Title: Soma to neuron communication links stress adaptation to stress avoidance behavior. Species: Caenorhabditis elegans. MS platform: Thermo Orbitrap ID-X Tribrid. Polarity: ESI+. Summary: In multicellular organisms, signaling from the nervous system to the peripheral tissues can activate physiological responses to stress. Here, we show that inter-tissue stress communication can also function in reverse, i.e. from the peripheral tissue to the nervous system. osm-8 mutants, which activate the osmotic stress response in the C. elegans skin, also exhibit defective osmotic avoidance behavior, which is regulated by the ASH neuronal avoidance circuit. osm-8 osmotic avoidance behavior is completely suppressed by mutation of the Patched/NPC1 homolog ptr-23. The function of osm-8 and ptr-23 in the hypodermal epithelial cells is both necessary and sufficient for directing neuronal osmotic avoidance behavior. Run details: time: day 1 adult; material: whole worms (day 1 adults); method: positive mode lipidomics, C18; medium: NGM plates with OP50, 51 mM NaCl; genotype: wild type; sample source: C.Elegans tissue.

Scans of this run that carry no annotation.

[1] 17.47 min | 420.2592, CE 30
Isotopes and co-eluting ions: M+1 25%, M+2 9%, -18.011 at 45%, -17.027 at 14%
59.0601 999 | 418.3131 823 | 88.1124 799 | 233.9494 727 | 269.1301 721

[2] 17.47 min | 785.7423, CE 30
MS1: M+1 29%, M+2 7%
88.1119 999 | 184.0737 228 | 89.1154 130 | 189.0023 40 | 502.4496 38 | 474.4985 37

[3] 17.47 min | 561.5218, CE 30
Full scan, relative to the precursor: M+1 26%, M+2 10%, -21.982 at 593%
561.5145 999 | 88.1121 648 | 197.3632 590 | 88.0973 585 | 82.3486 579 | 124.8229 551 | 253.3463 550

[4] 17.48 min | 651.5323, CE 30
111.0442 999 | 651.5369 748 | 350.2113 355 | 148.5860 335 | 168.4193 315

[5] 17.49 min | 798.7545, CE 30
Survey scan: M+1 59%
102.1275 999 | 250.2521 784 | 184.0734 328 | 251.2577 277 | 618.6055 161 | 364.3742 109 | 707.1585 93

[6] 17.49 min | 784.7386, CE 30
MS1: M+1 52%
184.0733 999 | 88.1119 482 | 645.6058 105 | 177.1598 77

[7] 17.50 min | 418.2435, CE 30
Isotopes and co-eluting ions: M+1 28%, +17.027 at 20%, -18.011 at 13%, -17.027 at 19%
88.1119 999 | 59.0604 444 | 74.0964 433 | 106.0373 349

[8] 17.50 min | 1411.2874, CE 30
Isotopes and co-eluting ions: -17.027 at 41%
157.3695 999 | 207.6684 967 | 979.4556 935 | 167.1534 825

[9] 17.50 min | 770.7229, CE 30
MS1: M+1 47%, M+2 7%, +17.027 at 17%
369.3566 999 | 734.6112 882 | 368.3528 743 | 184.0739 651 | 84.0808 431 | 166.1590 424 | 733.6127 408 | 733.9355 292 | 201.8082 291 | 158.1410 271

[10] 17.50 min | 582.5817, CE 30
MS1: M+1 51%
88.1118 999 | 462.4997 645

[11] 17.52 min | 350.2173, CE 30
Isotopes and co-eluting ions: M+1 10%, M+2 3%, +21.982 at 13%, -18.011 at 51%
248.8911 999 | 99.7857 989 | 312.5453 948 | 137.6608 880 | 73.9264 830 | 58.7269 807 | 117.3509 797

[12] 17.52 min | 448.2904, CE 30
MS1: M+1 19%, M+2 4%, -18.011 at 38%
88.1119 999 | 59.0605 148 | 282.7954 130 | 272.0710 126

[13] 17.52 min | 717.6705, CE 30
133.0865 999 | 561.6734 873 | 316.2799 854 | 341.8089 797 | 124.9595 784

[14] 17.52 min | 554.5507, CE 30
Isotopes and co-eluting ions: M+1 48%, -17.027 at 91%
141.3538 999 | 374.6377 982 | 262.6495 948 | 180.4739 939 | 337.3483 915 | 351.6460 908 | 369.5571 906 | 338.1384 855

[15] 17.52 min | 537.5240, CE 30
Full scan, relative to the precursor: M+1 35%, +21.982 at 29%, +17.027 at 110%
282.2789 999 | 505.3236 668 | 109.1010 558 | 104.6833 555 | 358.5847 526

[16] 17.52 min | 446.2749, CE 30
88.1120 999 | 102.1277 410 | 62.0315 236 | 141.9408 200

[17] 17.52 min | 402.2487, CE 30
88.1122 999 | 102.1276 616 | 59.0604 379 | 57.0320 348 | 351.2585 336 | 64.0282 330 | 59.9843 293

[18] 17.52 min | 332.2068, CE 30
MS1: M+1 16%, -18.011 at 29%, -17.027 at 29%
328.5622 999 | 58.1450 898 | 307.5702 892 | 60.0228 879 | 60.3642 828

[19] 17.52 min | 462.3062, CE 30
88.1119 999 | 102.1276 784 | 60.0807 433 | 103.9242 394 | 59.0601 380 | 115.0905 346

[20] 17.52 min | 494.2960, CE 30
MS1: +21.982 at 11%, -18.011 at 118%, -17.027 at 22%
102.1275 999 | 59.0605 712 | 95.8839 690 | 103.1309 552 | 57.9158 533 | 116.9282 497

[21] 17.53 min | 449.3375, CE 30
59.0602 999 | 88.1121 430 | 160.7029 160 | 94.7554 157

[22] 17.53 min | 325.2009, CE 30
145.0110 999 | 60.4182 992 | 232.6022 945 | 74.1032 911 | 75.4772 811

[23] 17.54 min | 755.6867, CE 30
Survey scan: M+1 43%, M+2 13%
184.0735 999 | 291.7838 910 | 80.2367 776 | 126.6777 765

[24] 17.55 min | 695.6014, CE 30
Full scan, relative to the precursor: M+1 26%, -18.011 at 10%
88.1119 999 | 643.0413 572 | 276.8619 509

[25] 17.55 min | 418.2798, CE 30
88.1119 999 | 59.0604 433 | 304.2371 363 | 102.1275 310

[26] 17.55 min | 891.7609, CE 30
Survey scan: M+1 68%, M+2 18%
184.0736 999 | 666.6519 454 | 222.9711 257

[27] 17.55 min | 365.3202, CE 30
365.3190 999 | 157.1019 528 | 278.7926 365 | 165.1587 340

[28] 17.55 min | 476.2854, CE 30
59.0603 999 | 88.1119 997 | 102.1279 652 | 308.1176 532 | 402.3902 484 | 339.6733 421 | 348.9439 417 | 143.9961 414

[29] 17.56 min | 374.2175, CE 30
88.1119 999 | 74.0964 479 | 59.0600 418 | 352.3161 387 | 75.0150 327 | 306.8636 326

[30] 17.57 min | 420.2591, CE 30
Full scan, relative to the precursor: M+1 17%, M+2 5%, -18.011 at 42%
88.1118 999 | 73.4352 570 | 65.3180 453
